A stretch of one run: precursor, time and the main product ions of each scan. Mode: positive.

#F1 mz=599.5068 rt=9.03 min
59.066:1 88.112:1 161.136:1 255.213:1 263.231:1 319.257:2 582.558:11 599.504:100

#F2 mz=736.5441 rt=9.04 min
283.227:8 284.229:9 285.233:3 463.374:3 464.380:6 465.383:6 491.409:27 492.412:86 493.417:100 494.429:20 495.431:28 518.429:4 519.435:10 520.442:13 521.446:16 701.578:3 719.607:5 736.538:3

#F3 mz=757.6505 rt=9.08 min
59.064:1 102.128:1 184.072:21 185.074:2 265.139:1 293.165:1 367.249:2 375.305:2 403.273:2 405.307:1 421.286:1 423.310:1 551.513:1 675.532:7 699.576:1 755.098:1 755.259:1 757.652:100

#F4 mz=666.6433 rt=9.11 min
311.287:3 349.347:3 369.346:12 377.377:100 395.386:62 405.403:2 498.281:6 589.557:2 599.577:3 607.559:9 610.415:3 613.645:3 631.597:9 648.641:6 649.491:3 649.565:3 649.595:7 649.630:5

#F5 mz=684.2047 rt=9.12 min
211.204:2 221.080:2 281.052:3 341.017:5 341.040:2 355.080:2 383.315:16 411.345:100 429.074:3 429.093:7 439.377:57 467.409:52 495.438:28 523.470:42 551.504:42 648.608:2 649.602:3 684.203:42

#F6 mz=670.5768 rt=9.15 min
157.101:3 159.117:2 173.094:2 175.110:1 325.285:1 353.322:2 363.307:3 365.321:98 381.313:21 382.320:1 399.323:4 635.597:2 653.549:6 653.598:1 670.576:100

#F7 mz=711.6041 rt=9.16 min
183.174:2 412.345:4 437.363:7 438.367:12 439.378:27 440.383:41 465.393:10 466.397:26 467.409:14 468.413:29 493.425:43 494.429:100 521.465:4 522.459:11 549.494:2 550.493:10 578.525:4 694.606:3

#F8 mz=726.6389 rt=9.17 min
59.062:1 88.116:1 409.361:3 427.356:2 499.439:2 666.461:1 667.475:2 685.404:1 685.432:4 685.458:2 691.591:1 691.655:12 708.703:5 708.732:2 709.484:1 709.576:1 709.662:2 726.635:100

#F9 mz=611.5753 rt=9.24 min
59.063:4 268.005:3 313.276:4 340.287:3 340.317:4 341.303:72 387.111:5 443.170:2 499.244:14 534.536:6 555.300:12 576.482:2 576.507:6 576.532:10 593.586:100 593.634:3 594.585:9 594.619:6

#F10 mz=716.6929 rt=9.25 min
59.063:21 429.294:1 575.500:21 601.498:1 699.597:4 716.691:100

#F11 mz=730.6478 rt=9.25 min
121.102:3 125.001:4 149.134:4 184.072:100 543.471:3 589.553:62 639.648:5 713.595:3 713.625:8 730.646:76

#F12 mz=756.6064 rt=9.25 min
184.074:6 206.187:1 207.191:1 337.242:13 355.259:1 360.351:1 397.293:1 416.315:1 500.488:1 501.490:1 502.490:2 696.586:24 754.187:1 756.600:100

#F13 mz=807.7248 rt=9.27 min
88.112:2 520.437:1 521.457:2 522.457:3 533.422:2 534.424:3 535.440:2 536.438:3 547.468:8 548.475:18 549.487:47 550.491:100 576.509:1 790.665:5

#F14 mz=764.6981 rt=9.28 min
284.230:2 311.259:3 312.260:3 465.391:2 466.396:4 467.397:4 491.410:15 492.412:45 493.415:46 519.439:30 520.443:89 521.446:100 546.459:5 547.466:11 548.474:16 549.478:22 747.640:10 762.231:2

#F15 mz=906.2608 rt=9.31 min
207.032:2 221.084:7 266.998:2 281.051:9 295.103:3 341.018:10 355.070:25 369.121:1 400.984:2 415.038:3 429.089:36 489.057:1 503.107:4 577.126:2 651.144:2 889.232:3 903.371:1 906.259:100

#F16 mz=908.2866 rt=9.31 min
207.031:9 221.084:32 222.084:10 281.052:33 282.052:13 283.050:13 295.103:10 341.018:35 342.019:17 343.016:21 355.071:83 356.071:44 357.068:51 429.089:100 430.090:66 431.088:99 505.106:12 891.226:24

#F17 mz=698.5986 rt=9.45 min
157.101:3 159.117:2 173.096:2 175.114:1 353.318:2 363.302:2 365.320:80 381.313:18 382.318:1 393.352:7 399.325:3 409.345:1 663.567:1 663.615:1 681.582:7 698.605:100

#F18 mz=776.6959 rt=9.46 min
237.221:3 311.258:11 477.391:3 479.410:3 505.424:61 517.425:2 519.440:17 522.522:3 533.456:26 535.472:9 545.455:3 547.471:100 561.487:2 573.486:2 575.502:5 758.735:2 759.648:5 774.201:2

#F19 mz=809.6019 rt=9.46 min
88.113:7 89.116:1 521.453:1 522.462:1 535.432:1 536.442:1 537.446:1 538.456:2 547.471:3 548.476:6 549.486:26 550.491:60 576.505:1 792.676:3 807.019:1 809.609:100

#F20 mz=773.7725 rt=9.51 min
135.116:2 184.072:3 345.355:1 517.422:1 519.445:7 547.475:6 613.640:1 627.649:1 641.647:1 655.687:1 719.735:7 725.739:2 737.751:55 738.760:2 755.753:70 756.761:4 769.628:3 773.773:100

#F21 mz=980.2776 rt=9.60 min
147.065:1 207.032:2 221.084:6 266.998:1 281.051:12 295.104:2 326.966:1 341.018:6 355.070:13 369.122:2 400.985:1 415.036:3 429.089:19 503.108:16 725.166:1 963.246:4 977.154:1 980.277:100

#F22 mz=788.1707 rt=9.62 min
184.074:83 311.252:16 433.328:8 451.346:13 515.398:9 517.426:48 519.427:9 545.457:27 547.472:100 573.494:7 575.512:11 603.529:47 734.703:7 751.765:7 753.730:14 769.784:7 770.770:18 771.646:14

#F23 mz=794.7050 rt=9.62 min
311.257:1 312.265:2 313.263:2 494.416:1 519.436:1 520.442:8 521.446:18 522.448:23 523.451:15 547.471:2 548.474:8 549.477:22 550.480:32 551.483:23 577.504:1 578.507:1 777.674:2 794.702:100

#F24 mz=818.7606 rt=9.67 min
311.259:5 312.263:5 518.428:5 519.441:24 520.445:53 521.448:51 545.456:30 546.460:76 547.464:86 548.476:21 549.480:25 573.488:32 574.492:85 575.494:100 576.507:7 577.510:9 783.678:8 801.689:39

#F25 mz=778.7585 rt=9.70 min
299.257:2 311.257:3 479.410:13 481.425:3 493.424:10 505.424:15 507.441:100 519.441:39 521.456:13 522.524:5 533.454:9 535.472:89 547.472:39 549.489:20 561.487:13 575.502:11 743.621:3 761.661:7

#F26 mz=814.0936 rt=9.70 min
184.071:27 311.247:18 423.320:28 493.424:45 495.435:20 519.453:26 535.491:32 541.425:42 543.460:37 547.466:27 549.483:100 551.498:32 571.464:71 575.496:54 575.524:22 577.527:27 760.749:25 797.693:19

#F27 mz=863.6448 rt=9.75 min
88.113:4 102.128:1 545.460:1 547.472:2 548.476:2 550.487:1 571.472:1 573.485:1 574.496:1 575.508:5 576.505:11 577.512:1 578.519:1 592.512:1 599.505:1 604.549:1 846.715:2 863.653:100

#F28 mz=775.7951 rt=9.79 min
109.101:1 237.223:2 493.424:16 495.438:4 501.469:1 519.437:11 521.451:100 523.462:2 547.469:36 549.484:20 575.505:15 721.752:5 739.769:23 757.677:7 757.778:24 758.782:4 773.211:2 775.792:40

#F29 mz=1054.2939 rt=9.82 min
147.065:1 207.032:2 221.084:6 266.998:1 281.051:10 295.103:2 341.018:4 355.070:22 369.123:2 400.988:1 415.037:3 429.088:12 489.056:1 503.108:10 577.126:3 1037.267:4 1050.932:1 1054.297:100

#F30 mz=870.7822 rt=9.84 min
203.179:6 269.226:6 270.230:5 287.236:8 288.240:9 311.257:13 312.262:10 547.472:38 548.476:100 549.478:91 571.468:8 573.486:17 575.500:7 597.487:14 598.490:49 599.496:66 835.712:6 853.720:60

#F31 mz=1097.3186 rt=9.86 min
59.063:4 547.465:11 548.483:14 550.503:2 575.499:2 576.490:6 597.492:1 604.530:1 605.520:1 818.713:8 818.750:1 819.707:9 819.743:9 1097.318:100

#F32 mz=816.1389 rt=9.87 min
184.074:13 495.431:12 517.428:21 519.432:11 519.459:22 543.428:14 545.459:64 547.479:43 549.490:24 573.485:64 575.509:100 577.527:28 762.753:60 780.769:66 797.804:11 798.768:23 798.805:13 799.689:30

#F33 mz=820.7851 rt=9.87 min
237.222:5 238.225:6 312.263:5 519.442:11 520.445:28 521.449:29 522.461:9 523.464:9 546.461:4 547.471:61 548.475:100 549.477:100 574.492:6 575.501:19 576.508:37 577.510:43 803.704:25 818.116:5

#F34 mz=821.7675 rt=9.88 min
237.221:2 238.225:3 519.441:3 520.444:10 521.448:17 522.452:14 523.463:5 524.465:3 547.471:21 548.475:71 549.478:100 550.480:88 575.498:6 576.505:15 577.510:25 578.514:23 804.707:14 819.107:3

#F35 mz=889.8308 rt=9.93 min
88.113:100 89.116:12 547.467:2 575.502:4 576.507:3 577.516:3 578.523:6 603.535:6 604.538:13 872.743:4 886.948:2

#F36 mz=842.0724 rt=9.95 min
287.241:19 313.259:15 519.425:15 521.460:100 523.473:38 543.447:14 547.464:17 547.477:15 549.482:19 569.437:12 571.463:40 573.488:13 577.508:18 597.487:12 599.502:45 601.516:21 825.680:16 825.701:23

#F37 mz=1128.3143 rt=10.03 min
147.066:1 207.032:1 221.085:5 281.052:7 295.104:3 341.018:4 355.071:17 369.122:2 415.038:2 429.089:19 489.055:1 503.107:7 577.127:2 651.146:1 1095.258:1 1111.292:6 1124.721:1 1128.315:100

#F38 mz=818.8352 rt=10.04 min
237.221:2 311.257:4 313.273:2 339.289:4 517.425:2 519.440:27 521.456:8 545.455:19 547.470:100 549.487:7 551.504:2 573.484:2 575.503:60 577.517:38 783.687:1 783.794:1 801.696:8 816.123:1

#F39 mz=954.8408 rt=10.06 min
102.127:100 281.051:32 297.077:25 343.006:22 355.058:16 355.077:17 356.077:31 357.067:52 371.106:35 372.105:44 373.106:31 429.090:18 445.119:23 547.460:27 549.483:27 820.731:19 820.746:19 825.673:17

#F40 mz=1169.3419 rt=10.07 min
59.061:27 825.690:100 1086.568:29

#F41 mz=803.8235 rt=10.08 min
237.222:2 313.275:2 473.437:2 521.458:7 547.470:55 549.487:100 575.502:6 577.518:4 749.789:4 767.799:13 785.698:4 785.809:17 786.814:2 803.818:24

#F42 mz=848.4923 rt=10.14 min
237.221:3 547.472:32 548.474:64 549.478:50 550.490:28 551.494:21 573.488:12 574.491:35 575.499:66 576.505:100 577.508:67 603.529:4 604.538:6 605.542:6 813.723:3 830.732:4 831.736:19 846.053:3

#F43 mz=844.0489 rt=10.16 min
184.072:13 237.238:4 545.461:16 547.455:5 547.477:45 548.482:5 571.461:5 571.486:5 573.480:100 601.512:5 601.550:10 603.544:9 790.793:22 807.810:12 808.774:8 808.798:19 826.694:7 827.693:22

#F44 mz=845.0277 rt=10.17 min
184.073:2 237.220:1 263.239:1 311.257:2 523.469:2 545.455:11 547.469:50 548.473:1 549.488:6 571.473:6 573.484:100 574.490:2 575.501:9 577.515:3 601.522:11 603.535:7 827.711:13

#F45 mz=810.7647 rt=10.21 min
509.450:5 510.457:8 511.463:8 522.461:7 523.463:9 535.473:20 536.472:84 537.479:100 538.487:58 539.493:61 549.487:14 550.490:58 551.493:65 564.505:7 565.512:12 567.525:5 578.525:9 579.525:11

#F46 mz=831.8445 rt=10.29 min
265.254:2 313.275:3 501.469:4 547.476:4 549.484:97 551.504:5 575.502:98 577.518:100 603.534:4 777.819:4 795.836:18 813.732:10 813.842:24 814.832:3 831.846:31

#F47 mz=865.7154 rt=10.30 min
59.062:19 549.486:72 550.493:8 551.504:22 552.500:3 564.491:3 575.505:3 577.510:6 589.533:3 805.727:18 862.995:3 865.714:100

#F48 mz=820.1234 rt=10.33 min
81.072:1 237.216:3 265.253:2 519.436:1 520.436:2 521.435:9 521.451:16 546.467:2 547.468:84 547.492:25 548.474:73 549.483:100 575.496:25 576.513:14 577.523:10 802.679:4 802.702:3 818.116:6

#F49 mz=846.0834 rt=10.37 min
184.073:2 237.221:2 339.288:2 547.474:52 548.474:8 549.489:11 550.497:1 573.487:19 573.680:1 574.491:20 575.503:100 577.518:2 603.539:7 758.568:1 828.730:4 829.707:3 829.737:5 844.095:2

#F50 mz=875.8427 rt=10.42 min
263.237:5 265.253:6 266.256:3 339.290:4 340.294:3 573.488:17 574.492:28 575.502:79 576.505:100 577.517:44 578.520:57 601.518:45 602.522:65 603.533:52 604.536:72 840.754:6 858.763:45 873.001:7

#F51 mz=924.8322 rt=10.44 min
201.163:5 203.179:5 267.210:6 269.227:5 285.221:9 287.237:8 339.289:14 341.305:6 577.518:10 595.473:6 603.536:98 605.551:100 623.504:30 625.520:66 627.535:5 653.552:8 907.778:47 921.856:5

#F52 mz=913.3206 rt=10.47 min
591.532:3 592.537:2 607.851:2 608.860:20 609.867:24 610.872:20 611.878:13 612.884:8 613.888:4 896.796:1 913.321:100

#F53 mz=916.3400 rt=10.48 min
59.062:1 610.870:5 611.879:47 612.885:43 613.890:18 614.895:2 913.419:1 916.339:100

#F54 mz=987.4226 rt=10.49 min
88.113:8 102.127:1 104.070:1 623.504:1 688.614:1 715.620:1 853.734:1 905.757:22 927.766:1 929.750:1 987.422:100

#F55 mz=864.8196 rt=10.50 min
549.478:12 562.488:14 563.500:42 564.506:90 565.510:99 567.522:12 575.503:15 576.507:48 577.513:76 578.523:71 579.524:79 589.519:21 590.522:72 591.527:100 592.538:54 593.541:63 605.543:16 847.762:15

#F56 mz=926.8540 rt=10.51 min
289.252:4 315.267:6 339.289:6 577.519:50 597.486:6 599.503:6 601.516:4 603.534:53 605.549:11 625.519:15 627.535:100 629.549:15 631.564:10 653.550:36 655.562:9 891.777:9 909.792:66 923.859:3

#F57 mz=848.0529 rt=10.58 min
237.223:2 238.216:1 547.473:27 548.475:46 549.485:25 550.487:7 573.488:7 574.493:15 575.501:76 576.505:100 577.521:22 603.547:2 604.526:4 604.554:2 760.590:2 830.727:4 830.756:2 831.753:2

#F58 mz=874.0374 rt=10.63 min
184.071:2 573.488:24 574.491:45 575.504:100 576.506:44 577.518:12 578.520:3 591.535:4 599.503:3 600.509:6 601.519:32 602.521:49 603.535:41 604.543:2 838.740:2 856.745:18 857.753:4 870.989:2

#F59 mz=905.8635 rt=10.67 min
574.490:4 575.494:8 576.500:7 601.519:3 602.521:11 603.529:33 604.537:68 605.542:100 606.545:86 607.558:22 608.560:17 631.564:2 632.568:4 633.571:8 634.578:8 870.792:2 888.799:17 902.940:2

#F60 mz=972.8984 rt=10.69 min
88.113:15 601.520:2 603.534:1 871.771:1 969.793:1 972.893:100

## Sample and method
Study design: Aedes albopictus were reared under short-day (diapause-inducing) or long-day (diapause-averting) photoperiod. Eggs were snap-frozen 11 days after oviposition. The study compares metabolomic and lipidomic profiles of diapausing and non-diapausing eggs.
Run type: pooled QC
Method: QTOF positive mode
Study: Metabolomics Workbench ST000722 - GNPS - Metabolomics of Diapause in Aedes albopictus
